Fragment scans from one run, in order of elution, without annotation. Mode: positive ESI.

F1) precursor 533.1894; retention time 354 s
105.033 = 18%
163.074 = 11%
359.079 = 2%
362.127 = 100%
363.130 = 12%
364.125 = 3%
381.097 = 2%
399.112 = 4%
503.138 = 28%
504.140 = 10%
521.148 = 3%

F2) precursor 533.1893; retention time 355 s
105.033 = 15%
163.075 = 9%
362.127 = 100%
363.130 = 15%
364.125 = 2%
399.108 = 4%
503.135 = 24%
504.140 = 7%
521.147 = 3%
531.363 = 2%

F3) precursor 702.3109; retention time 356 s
105.033 = 15%
163.075 = 43%
164.078 = 4%
343.152 = 18%
344.156 = 4%
365.135 = 100%

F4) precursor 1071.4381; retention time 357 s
105.069 = 72%
169.102 = 45%
181.102 = 46%
193.101 = 79%
223.145 = 48%
247.150 = 59%
329.227 = 74%
389.247 = 83%
390.251 = 75%
449.268 = 100%
591.292 = 70%
651.308 = 67%
711.335 = 68%
771.356 = 70%
891.408 = 79%
951.412 = 66%
1067.521 = 67%
1068.507 = 57%

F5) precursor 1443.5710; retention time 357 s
117.067 = 28%
223.159 = 28%
365.138 = 29%
582.325 = 46%
641.355 = 59%
1143.486 = 37%
1203.515 = 33%
1263.549 = 42%
1323.546 = 42%
1324.564 = 93%
1325.587 = 47%
1383.583 = 100%
1384.581 = 100%
1385.599 = 67%
1387.602 = 40%
1439.655 = 48%
1440.670 = 53%
1441.629 = 45%

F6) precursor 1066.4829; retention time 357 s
121.101 = 52%
159.116 = 42%
219.114 = 43%
232.121 = 42%
249.160 = 54%
261.166 = 57%
263.174 = 42%
273.161 = 38%
289.200 = 42%
294.158 = 41%
329.223 = 59%
349.218 = 40%
389.253 = 100%
690.371 = 38%
711.335 = 59%
771.346 = 41%
832.393 = 62%
989.454 = 86%

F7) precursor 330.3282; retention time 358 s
105.034 = 12%
106.037 = 4%
149.059 = 100%
149.092 = 3%
150.062 = 12%
187.117 = 3%
209.260 = 3%
223.075 = 3%
231.228 = 4%
253.213 = 3%
279.239 = 3%
282.317 = 6%
294.316 = 7%
295.310 = 4%
310.303 = 3%
312.324 = 41%
313.329 = 10%
314.329 = 5%

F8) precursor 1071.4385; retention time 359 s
129.067 = 58%
183.112 = 55%
239.147 = 43%
275.174 = 46%
283.173 = 46%
329.225 = 57%
355.149 = 49%
389.244 = 100%
390.249 = 69%
450.271 = 42%
509.289 = 48%
651.319 = 45%
652.315 = 65%
772.355 = 47%
831.369 = 59%
892.398 = 71%
1067.511 = 73%
1068.519 = 51%

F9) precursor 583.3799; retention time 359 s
117.096 = 40%
121.064 = 58%
160.118 = 50%
161.134 = 68%
233.187 = 66%
261.166 = 44%
278.234 = 48%
285.144 = 42%
295.688 = 48%
312.195 = 60%
318.214 = 48%
487.259 = 52%
547.356 = 58%
567.354 = 66%
574.879 = 74%
575.381 = 97%
580.709 = 42%
581.402 = 100%

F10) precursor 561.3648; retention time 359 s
109.101 = 52%
125.095 = 69%
133.088 = 50%
221.147 = 39%
233.192 = 68%
259.216 = 36%
274.182 = 36%
295.069 = 36%
319.184 = 47%
355.256 = 36%
541.326 = 55%
552.864 = 100%
553.372 = 51%
556.347 = 52%
558.217 = 37%
558.459 = 42%
559.328 = 66%
559.509 = 39%

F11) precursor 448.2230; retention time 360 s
105.032 = 57%
121.063 = 7%
149.059 = 58%
150.063 = 17%
163.074 = 100%
164.075 = 13%
177.112 = 9%
191.123 = 8%
209.116 = 10%
243.163 = 8%
275.207 = 7%
277.204 = 10%
295.071 = 7%
367.105 = 7%
387.230 = 9%
387.744 = 9%
402.221 = 7%
446.373 = 11%

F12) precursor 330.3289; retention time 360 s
105.033 = 15%
105.069 = 6%
123.118 = 6%
139.111 = 6%
149.007 = 5%
149.059 = 100%
150.060 = 15%
155.112 = 6%
189.163 = 7%
209.090 = 5%
210.135 = 5%
223.079 = 6%
267.233 = 6%
282.315 = 11%
294.308 = 9%
312.326 = 39%
313.330 = 9%
328.312 = 10%

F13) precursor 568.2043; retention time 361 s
105.033 = 29%
106.038 = 4%
107.085 = 3%
133.088 = 3%
149.059 = 100%
150.063 = 16%
193.085 = 48%
194.087 = 9%
231.029 = 2%
341.100 = 55%
342.106 = 17%
343.103 = 6%
366.142 = 2%
385.124 = 2%
453.341 = 3%
565.304 = 2%
565.382 = 2%
566.308 = 2%

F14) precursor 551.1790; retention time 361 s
105.033 = 33%
107.040 = 5%
137.134 = 5%
149.059 = 100%
150.064 = 17%
151.109 = 5%
163.074 = 12%
193.085 = 57%
194.088 = 9%
205.113 = 5%
233.155 = 7%
267.163 = 7%
269.074 = 5%
341.101 = 18%
352.152 = 6%
385.132 = 8%
528.280 = 5%
549.343 = 12%

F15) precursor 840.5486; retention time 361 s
90.045 = 54%
93.070 = 57%
105.071 = 75%
121.099 = 71%
122.070 = 54%
133.084 = 71%
135.081 = 45%
138.090 = 46%
221.087 = 57%
231.102 = 46%
233.187 = 98%
299.182 = 45%
437.285 = 45%
439.946 = 45%
467.272 = 48%
495.343 = 54%
670.388 = 46%
823.535 = 100%

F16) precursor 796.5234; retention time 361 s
119.084 = 81%
133.092 = 45%
174.099 = 37%
177.122 = 43%
218.088 = 37%
231.029 = 42%
233.189 = 100%
241.109 = 48%
259.088 = 39%
321.248 = 46%
451.304 = 49%
459.278 = 39%
494.780 = 40%
779.512 = 76%
780.507 = 75%
781.517 = 61%
793.422 = 49%
794.457 = 40%

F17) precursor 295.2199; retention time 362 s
107.085 = 11%
119.086 = 9%
121.102 = 23%
135.115 = 31%
141.086 = 13%
141.127 = 9%
145.101 = 9%
151.112 = 11%
161.130 = 13%
177.126 = 11%
179.142 = 100%
180.148 = 16%
221.157 = 16%
235.167 = 15%
257.250 = 12%
275.254 = 11%
277.216 = 54%
278.219 = 17%

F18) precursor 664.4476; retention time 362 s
91.059 = 20%
105.031 = 46%
123.118 = 20%
149.121 = 19%
163.076 = 62%
184.077 = 17%
221.144 = 18%
233.190 = 37%
234.116 = 17%
241.065 = 17%
365.136 = 100%
366.136 = 31%
371.113 = 21%
456.087 = 25%
493.261 = 20%
496.276 = 22%
647.433 = 34%
648.436 = 31%

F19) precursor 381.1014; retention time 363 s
105.033 = 100%
106.035 = 12%
163.075 = 52%
164.078 = 11%
167.112 = 10%
212.983 = 8%
213.175 = 13%
225.007 = 9%
229.982 = 10%
252.005 = 12%
252.196 = 8%
270.013 = 11%
271.153 = 20%
272.155 = 9%
310.049 = 37%
316.003 = 17%
335.015 = 13%
361.236 = 9%

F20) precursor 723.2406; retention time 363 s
379.155 = 3%
381.108 = 100%
382.110 = 24%
383.107 = 12%

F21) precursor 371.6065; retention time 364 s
105.033 = 87%
106.038 = 5%
135.042 = 4%
153.992 = 5%
163.075 = 100%
164.076 = 12%
164.997 = 6%
178.994 = 4%
191.013 = 7%
209.030 = 5%
220.992 = 5%
237.007 = 6%
255.015 = 4%
283.261 = 6%
293.032 = 4%
309.096 = 6%
310.094 = 8%
369.117 = 6%

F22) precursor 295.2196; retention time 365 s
107.083 = 10%
109.100 = 11%
117.069 = 9%
121.103 = 10%
125.096 = 9%
135.116 = 15%
147.115 = 9%
149.130 = 12%
151.110 = 17%
161.130 = 20%
163.109 = 10%
173.129 = 11%
179.142 = 40%
180.145 = 10%
185.133 = 12%
259.205 = 12%
277.215 = 100%
278.221 = 17%

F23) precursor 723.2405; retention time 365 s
379.146 = 2%
381.109 = 100%
382.112 = 27%
383.108 = 13%
384.115 = 2%

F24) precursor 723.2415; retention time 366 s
365.132 = 3%
379.147 = 3%
381.109 = 100%
382.111 = 41%
383.107 = 13%
384.113 = 2%

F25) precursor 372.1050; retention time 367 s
105.033 = 92%
106.038 = 11%
107.038 = 4%
110.094 = 4%
163.074 = 100%
164.079 = 13%
176.012 = 4%
183.103 = 5%
193.002 = 4%
199.004 = 4%
235.009 = 9%
238.151 = 4%
260.058 = 5%
293.031 = 5%
309.095 = 7%
311.088 = 6%
370.114 = 89%
370.167 = 11%

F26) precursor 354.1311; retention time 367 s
101.058 = 10%
105.032 = 43%
106.037 = 16%
114.080 = 11%
163.074 = 100%
164.077 = 13%
169.164 = 10%
180.084 = 10%
183.100 = 9%
254.081 = 9%
262.095 = 9%
269.162 = 10%
277.216 = 9%
289.285 = 9%
293.121 = 26%
337.265 = 9%
349.319 = 9%
351.214 = 10%

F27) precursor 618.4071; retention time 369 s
91.056 = 11%
95.068 = 10%
111.047 = 10%
128.107 = 10%
138.092 = 25%
178.110 = 10%
321.234 = 13%
365.139 = 16%
401.209 = 12%
438.358 = 100%
439.361 = 21%
440.365 = 12%
449.244 = 10%
456.366 = 58%
457.378 = 14%
549.271 = 14%
600.407 = 46%
601.416 = 13%

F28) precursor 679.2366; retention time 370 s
335.216 = 3%
337.103 = 33%
338.105 = 9%
339.111 = 4%
365.135 = 100%
366.138 = 24%
367.142 = 4%

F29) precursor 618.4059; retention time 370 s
79.899 = 7%
94.064 = 10%
138.090 = 31%
179.082 = 6%
193.071 = 7%
225.111 = 8%
321.232 = 11%
365.135 = 16%
438.358 = 100%
439.361 = 29%
440.363 = 8%
456.364 = 38%
458.379 = 8%
469.341 = 11%
502.232 = 7%
600.408 = 44%
601.414 = 16%
616.379 = 8%

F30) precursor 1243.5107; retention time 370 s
217.096 = 40%
235.151 = 43%
284.181 = 48%
315.202 = 68%
441.271 = 39%
442.291 = 40%
561.331 = 72%
763.368 = 46%
824.393 = 65%
1003.469 = 57%
1063.458 = 39%
1064.454 = 49%
1123.495 = 66%
1124.517 = 49%
1183.512 = 90%
1184.510 = 100%
1185.504 = 48%
1239.597 = 38%

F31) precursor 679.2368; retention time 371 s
105.035 = 3%
319.193 = 3%
337.104 = 40%
337.204 = 4%
338.105 = 12%
357.203 = 2%
365.135 = 100%
366.138 = 18%
367.142 = 4%

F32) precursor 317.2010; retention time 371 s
97.102 = 13%
105.032 = 20%
106.037 = 8%
119.087 = 10%
120.090 = 9%
125.130 = 13%
127.076 = 8%
137.101 = 10%
139.112 = 9%
147.115 = 15%
149.058 = 100%
150.063 = 13%
151.146 = 8%
155.108 = 14%
181.150 = 9%
198.151 = 9%
211.171 = 9%
263.233 = 30%

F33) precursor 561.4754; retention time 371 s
93.072 = 42%
96.088 = 52%
109.102 = 76%
121.099 = 42%
129.070 = 47%
137.100 = 42%
148.125 = 45%
165.090 = 40%
213.169 = 40%
245.162 = 40%
261.108 = 40%
373.236 = 42%
384.310 = 100%
394.179 = 40%
467.276 = 45%
489.297 = 42%
543.484 = 52%
559.328 = 65%

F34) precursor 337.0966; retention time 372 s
135.118 = 27%
167.068 = 19%
195.101 = 17%
204.137 = 19%
209.061 = 19%
219.079 = 16%
239.977 = 19%
251.036 = 16%
274.215 = 16%
275.257 = 18%
277.216 = 17%
279.173 = 18%
284.208 = 19%
319.264 = 17%
320.190 = 20%
332.326 = 17%
335.124 = 100%
335.168 = 23%

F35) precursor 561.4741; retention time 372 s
95.086 = 51%
109.099 = 82%
133.100 = 63%
145.106 = 53%
149.059 = 57%
173.140 = 61%
179.178 = 90%
181.195 = 57%
197.047 = 53%
224.163 = 57%
249.143 = 51%
261.110 = 73%
262.115 = 100%
307.263 = 57%
356.351 = 61%
489.284 = 53%
559.321 = 63%
559.359 = 84%

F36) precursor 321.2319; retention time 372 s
94.074 = 31%
95.087 = 33%
105.073 = 36%
153.127 = 33%
154.132 = 35%
168.108 = 36%
169.118 = 32%
179.175 = 32%
199.170 = 32%
211.164 = 38%
227.189 = 35%
245.099 = 39%
245.226 = 65%
263.237 = 100%
264.098 = 36%
303.227 = 49%
319.222 = 32%
319.292 = 32%

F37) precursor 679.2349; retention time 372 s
163.077 = 4%
171.124 = 2%
209.150 = 2%
227.102 = 2%
319.195 = 3%
333.175 = 3%
337.105 = 34%
337.204 = 2%
338.108 = 10%
365.135 = 100%
366.138 = 24%
367.145 = 5%
646.431 = 2%
663.424 = 2%
677.421 = 3%

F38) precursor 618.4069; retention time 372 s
94.064 = 7%
121.066 = 5%
138.092 = 16%
299.150 = 4%
317.209 = 5%
321.237 = 24%
322.241 = 8%
402.328 = 7%
408.346 = 5%
438.357 = 100%
439.358 = 26%
440.368 = 7%
456.367 = 14%
457.371 = 5%
600.410 = 21%
601.419 = 7%
602.426 = 9%
603.416 = 6%

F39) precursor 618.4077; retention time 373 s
94.064 = 6%
126.092 = 4%
138.091 = 22%
156.100 = 4%
317.205 = 4%
321.239 = 11%
322.241 = 5%
338.112 = 4%
365.126 = 4%
409.352 = 5%
438.357 = 100%
439.359 = 31%
441.370 = 4%
456.366 = 20%
457.372 = 6%
600.409 = 31%
601.409 = 10%
602.429 = 4%

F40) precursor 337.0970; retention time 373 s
114.091 = 19%
122.105 = 21%
127.110 = 17%
149.092 = 26%
151.097 = 22%
163.144 = 17%
169.094 = 19%
195.124 = 19%
210.071 = 21%
226.049 = 17%
277.130 = 18%
285.141 = 23%
293.248 = 21%
294.236 = 24%
295.160 = 21%
319.236 = 18%
328.693 = 19%
335.126 = 100%

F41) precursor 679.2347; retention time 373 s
105.034 = 2%
107.087 = 2%
118.075 = 2%
227.030 = 2%
237.146 = 2%
315.121 = 2%
335.206 = 2%
337.103 = 46%
337.198 = 3%
338.107 = 14%
365.135 = 100%
366.137 = 29%
367.144 = 7%
450.268 = 2%
532.208 = 2%
551.254 = 2%
580.843 = 3%
677.272 = 4%

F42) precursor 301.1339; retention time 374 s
95.083 = 57%
123.119 = 41%
130.061 = 39%
133.100 = 57%
137.137 = 41%
147.114 = 38%
195.105 = 41%
222.099 = 39%
227.192 = 38%
245.076 = 100%
246.080 = 48%
255.214 = 38%
257.242 = 45%
258.010 = 38%
258.251 = 48%
263.240 = 74%
275.157 = 36%
285.279 = 80%

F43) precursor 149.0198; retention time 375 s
93.035 = 3%
105.034 = 2%
106.069 = 2%
121.027 = 31%
122.035 = 3%
146.985 = 2%
147.114 = 2%
149.023 = 100%

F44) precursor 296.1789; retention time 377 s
95.084 = 12%
109.098 = 13%
121.028 = 11%
127.114 = 9%
137.136 = 11%
147.116 = 15%
149.022 = 100%
178.014 = 8%
179.139 = 8%
196.030 = 8%
205.089 = 8%
233.225 = 9%
253.068 = 13%
257.249 = 33%
275.267 = 18%
277.183 = 8%
277.211 = 13%
279.227 = 24%

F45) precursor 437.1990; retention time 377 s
186.010 = 26%
195.011 = 31%
204.976 = 29%
222.991 = 43%
235.063 = 34%
241.002 = 29%
251.073 = 24%
253.075 = 35%
261.040 = 32%
271.085 = 32%
279.053 = 59%
279.107 = 34%
297.063 = 85%
301.138 = 40%
307.136 = 100%
315.072 = 20%
316.143 = 25%
353.124 = 34%

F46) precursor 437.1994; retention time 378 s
123.078 = 34%
176.999 = 37%
195.012 = 89%
241.005 = 31%
252.174 = 31%
253.075 = 43%
271.081 = 32%
279.051 = 31%
280.051 = 35%
297.062 = 100%
298.065 = 32%
301.142 = 37%
307.134 = 81%
316.138 = 41%
335.119 = 38%
409.174 = 40%
415.199 = 30%
435.201 = 31%

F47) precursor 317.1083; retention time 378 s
105.034 = 35%
106.035 = 16%
121.005 = 13%
131.035 = 14%
149.059 = 100%
181.019 = 13%
195.008 = 14%
196.969 = 17%
204.021 = 17%
253.078 = 14%
261.085 = 12%
279.046 = 13%
296.324 = 13%
297.062 = 36%
298.072 = 13%
301.142 = 23%
307.683 = 11%
315.069 = 16%

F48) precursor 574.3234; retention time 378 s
105.070 = 3%
125.095 = 2%
149.023 = 100%
150.026 = 11%
167.035 = 3%
205.085 = 50%
206.089 = 4%
207.086 = 3%
227.127 = 3%
279.158 = 79%
280.161 = 12%
281.162 = 4%
301.141 = 14%
307.135 = 3%
371.238 = 4%
437.211 = 8%
438.209 = 4%
541.334 = 4%

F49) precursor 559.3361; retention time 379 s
97.105 = 12%
107.084 = 20%
125.099 = 25%
137.129 = 12%
227.127 = 55%
228.131 = 15%
299.209 = 13%
371.241 = 100%
372.246 = 22%
397.220 = 21%
398.227 = 22%
415.230 = 53%
418.195 = 11%
499.331 = 13%
507.510 = 12%
541.336 = 49%
542.336 = 22%
550.386 = 11%

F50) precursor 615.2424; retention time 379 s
91.056 = 10%
131.083 = 11%
133.103 = 12%
161.136 = 9%
233.070 = 9%
292.126 = 9%
301.138 = 11%
303.177 = 10%
319.223 = 33%
337.103 = 100%
338.107 = 30%
474.732 = 10%
595.390 = 11%
596.414 = 11%
597.442 = 12%
612.457 = 15%
613.347 = 11%
613.407 = 13%

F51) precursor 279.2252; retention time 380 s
93.037 = 3%
105.068 = 2%
107.087 = 2%
121.028 = 14%
127.112 = 5%
141.092 = 3%
147.115 = 2%
149.022 = 100%
149.136 = 3%
150.027 = 9%
151.148 = 2%
155.144 = 3%
167.031 = 5%
169.120 = 5%
196.122 = 2%
205.158 = 3%
249.216 = 4%
277.216 = 2%

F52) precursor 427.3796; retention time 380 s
250.230 = 2%
324.326 = 100%
325.328 = 32%
326.331 = 3%
425.201 = 3%

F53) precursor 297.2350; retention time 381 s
109.105 = 20%
110.104 = 17%
121.106 = 13%
123.115 = 15%
127.113 = 15%
135.118 = 32%
137.131 = 18%
147.115 = 12%
153.127 = 12%
163.077 = 14%
169.120 = 47%
170.124 = 15%
251.237 = 14%
257.247 = 45%
258.249 = 13%
261.222 = 26%
275.259 = 19%
279.230 = 100%

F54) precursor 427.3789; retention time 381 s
105.070 = 6%
119.082 = 6%
147.115 = 5%
175.116 = 5%
187.055 = 5%
209.117 = 5%
221.135 = 5%
235.169 = 5%
289.082 = 5%
293.209 = 6%
303.166 = 5%
311.675 = 5%
324.324 = 100%
325.326 = 33%
409.314 = 5%
416.663 = 5%
425.258 = 5%
425.309 = 5%

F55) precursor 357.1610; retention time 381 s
91.052 = 2%
94.087 = 3%
97.098 = 2%
105.034 = 31%
113.991 = 3%
119.049 = 15%
149.090 = 2%
163.075 = 100%
164.079 = 4%
165.127 = 3%
166.026 = 3%
172.041 = 3%
177.091 = 27%
225.180 = 3%
231.132 = 3%
264.275 = 3%
277.259 = 3%
337.277 = 4%

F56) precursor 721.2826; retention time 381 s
133.066 = 5%
135.079 = 8%
163.068 = 8%
227.135 = 5%
320.217 = 5%
337.094 = 6%
344.157 = 6%
358.249 = 5%
365.134 = 49%
366.139 = 22%
367.160 = 8%
379.152 = 100%
380.151 = 25%
381.155 = 6%
382.107 = 5%
413.223 = 5%
705.462 = 5%
719.385 = 6%

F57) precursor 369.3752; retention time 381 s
106.085 = 31%
108.092 = 25%
114.059 = 26%
121.099 = 25%
149.058 = 39%
179.130 = 22%
233.216 = 24%
262.143 = 22%
277.219 = 22%
278.987 = 24%
279.312 = 25%
324.325 = 66%
325.333 = 38%
327.197 = 45%
335.286 = 37%
345.206 = 100%
360.691 = 23%
367.143 = 37%

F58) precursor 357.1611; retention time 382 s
91.053 = 21%
105.033 = 42%
119.048 = 29%
120.055 = 6%
121.101 = 4%
127.110 = 4%
129.072 = 4%
150.974 = 5%
163.075 = 100%
177.091 = 45%
178.094 = 9%
179.095 = 4%
291.192 = 4%
319.223 = 6%
324.232 = 5%
338.339 = 11%
339.342 = 5%
355.297 = 7%

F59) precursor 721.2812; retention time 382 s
105.070 = 5%
107.084 = 7%
227.125 = 7%
244.088 = 5%
298.257 = 5%
365.134 = 92%
366.139 = 25%
367.137 = 6%
379.150 = 100%
379.274 = 5%
380.152 = 29%
381.145 = 8%
449.324 = 5%
461.372 = 6%
469.711 = 6%
557.329 = 5%
621.374 = 7%
705.412 = 6%

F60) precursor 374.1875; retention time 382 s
89.039 = 4%
105.032 = 19%
119.049 = 29%
120.050 = 6%
129.038 = 5%
162.964 = 4%
163.074 = 68%
164.078 = 8%
171.030 = 4%
177.090 = 100%
178.095 = 5%
201.798 = 4%
212.099 = 4%
235.075 = 3%
279.239 = 4%
289.148 = 4%
311.184 = 4%
337.284 = 4%

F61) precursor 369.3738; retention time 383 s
106.035 = 30%
106.086 = 47%
147.118 = 34%
153.989 = 30%
161.133 = 29%
175.150 = 30%
195.135 = 34%
230.159 = 32%
280.273 = 34%
291.199 = 30%
307.272 = 30%
324.322 = 100%
325.282 = 34%
327.196 = 64%
337.197 = 30%
345.200 = 30%
358.219 = 29%
367.135 = 62%

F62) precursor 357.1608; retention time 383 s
91.053 = 5%
105.032 = 32%
119.049 = 25%
120.053 = 8%
144.155 = 3%
163.074 = 100%
163.118 = 3%
164.076 = 8%
165.067 = 3%
177.090 = 49%
178.093 = 5%
279.226 = 4%
319.222 = 3%
325.325 = 3%
338.341 = 27%
339.340 = 12%
340.345 = 4%
355.113 = 4%

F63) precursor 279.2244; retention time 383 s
91.055 = 6%
95.087 = 10%
107.085 = 11%
121.029 = 10%
121.099 = 14%
123.080 = 10%
131.088 = 7%
137.096 = 12%
149.024 = 100%
150.025 = 13%
153.127 = 8%
159.120 = 11%
167.037 = 8%
233.227 = 19%
243.210 = 14%
261.220 = 13%
262.224 = 9%
277.213 = 7%

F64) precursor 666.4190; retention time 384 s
98.983 = 3%
104.107 = 5%
124.999 = 17%
125.093 = 3%
184.073 = 100%
185.076 = 6%
210.106 = 2%
239.140 = 2%
365.137 = 7%
366.137 = 4%
368.157 = 2%
369.162 = 3%
370.233 = 3%
486.368 = 2%
567.902 = 2%
629.373 = 3%
663.471 = 2%
664.449 = 4%

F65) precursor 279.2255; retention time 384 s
95.087 = 7%
109.102 = 6%
117.068 = 5%
119.081 = 5%
121.028 = 5%
135.116 = 20%
137.100 = 5%
149.022 = 100%
150.026 = 7%
150.133 = 6%
153.126 = 31%
154.133 = 5%
233.223 = 9%
251.234 = 9%
261.221 = 8%
262.226 = 5%
277.197 = 10%
279.229 = 24%

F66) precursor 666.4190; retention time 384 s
98.983 = 5%
119.087 = 3%
123.083 = 3%
124.999 = 23%
155.146 = 3%
179.154 = 4%
184.073 = 100%
185.078 = 7%
186.079 = 4%
193.101 = 3%
228.110 = 3%
365.138 = 5%
367.148 = 3%
369.115 = 3%
371.201 = 5%
404.197 = 4%
502.360 = 4%
663.429 = 4%

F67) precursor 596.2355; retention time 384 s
105.032 = 47%
141.115 = 7%
149.058 = 100%
150.063 = 7%
163.074 = 96%
164.076 = 11%
165.077 = 6%
193.086 = 50%
194.090 = 7%
221.117 = 16%
279.232 = 8%
319.220 = 23%
320.751 = 7%
341.101 = 55%
342.104 = 18%
369.134 = 13%
399.145 = 14%
593.371 = 6%

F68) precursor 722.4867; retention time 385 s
104.107 = 5%
121.049 = 4%
141.114 = 6%
163.070 = 6%
177.113 = 5%
184.074 = 10%
265.169 = 4%
365.134 = 47%
366.137 = 10%
379.150 = 100%
380.153 = 30%
381.160 = 5%
382.159 = 5%
610.906 = 5%
662.411 = 5%
705.466 = 10%
707.432 = 5%
719.490 = 5%

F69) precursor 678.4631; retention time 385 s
119.053 = 8%
177.112 = 11%
217.085 = 8%
227.123 = 16%
247.205 = 9%
291.229 = 8%
333.160 = 9%
337.103 = 52%
338.105 = 19%
365.135 = 100%
366.136 = 24%
379.149 = 49%
380.157 = 10%
381.158 = 8%
419.240 = 9%
507.331 = 8%
661.448 = 35%
662.456 = 33%

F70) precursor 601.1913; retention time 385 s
105.033 = 20%
138.090 = 20%
149.062 = 17%
150.060 = 15%
177.111 = 15%
261.111 = 17%
319.221 = 14%
365.134 = 72%
366.139 = 20%
379.140 = 15%
422.363 = 100%
423.364 = 46%
440.372 = 43%
441.373 = 24%
584.406 = 27%
585.414 = 26%
593.910 = 15%
599.421 = 18%

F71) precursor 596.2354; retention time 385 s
105.034 = 60%
106.036 = 12%
135.080 = 15%
149.059 = 100%
163.074 = 80%
164.079 = 12%
193.084 = 46%
316.227 = 10%
319.226 = 19%
341.101 = 58%
342.101 = 13%
367.162 = 11%
369.136 = 11%
399.141 = 12%
400.148 = 11%
509.263 = 14%
515.295 = 10%
543.362 = 14%

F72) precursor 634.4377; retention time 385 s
118.078 = 40%
119.084 = 40%
121.063 = 38%
147.075 = 42%
247.204 = 48%
291.229 = 46%
295.158 = 34%
317.244 = 46%
328.319 = 34%
337.106 = 77%
338.097 = 41%
452.373 = 40%
453.315 = 38%
454.352 = 49%
472.358 = 79%
617.429 = 100%
618.431 = 68%
631.423 = 39%

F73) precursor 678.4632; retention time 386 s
133.086 = 5%
163.116 = 4%
167.093 = 4%
184.069 = 7%
221.140 = 5%
299.171 = 5%
337.106 = 38%
338.112 = 12%
351.162 = 6%
365.135 = 100%
366.136 = 17%
367.144 = 8%
379.156 = 5%
389.229 = 6%
435.204 = 5%
473.273 = 5%
496.395 = 5%
661.462 = 13%

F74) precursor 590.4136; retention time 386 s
109.061 = 21%
125.097 = 21%
132.098 = 17%
177.110 = 24%
201.047 = 17%
247.203 = 23%
265.160 = 17%
280.223 = 17%
291.231 = 42%
319.220 = 22%
335.258 = 51%
349.679 = 17%
365.136 = 23%
379.146 = 24%
553.338 = 17%
573.397 = 100%
574.401 = 25%
576.405 = 19%

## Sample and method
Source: Homo sapiens
Mass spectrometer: maXis
Preparation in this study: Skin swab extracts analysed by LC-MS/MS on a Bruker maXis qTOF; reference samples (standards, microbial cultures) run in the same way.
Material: skin swab
Data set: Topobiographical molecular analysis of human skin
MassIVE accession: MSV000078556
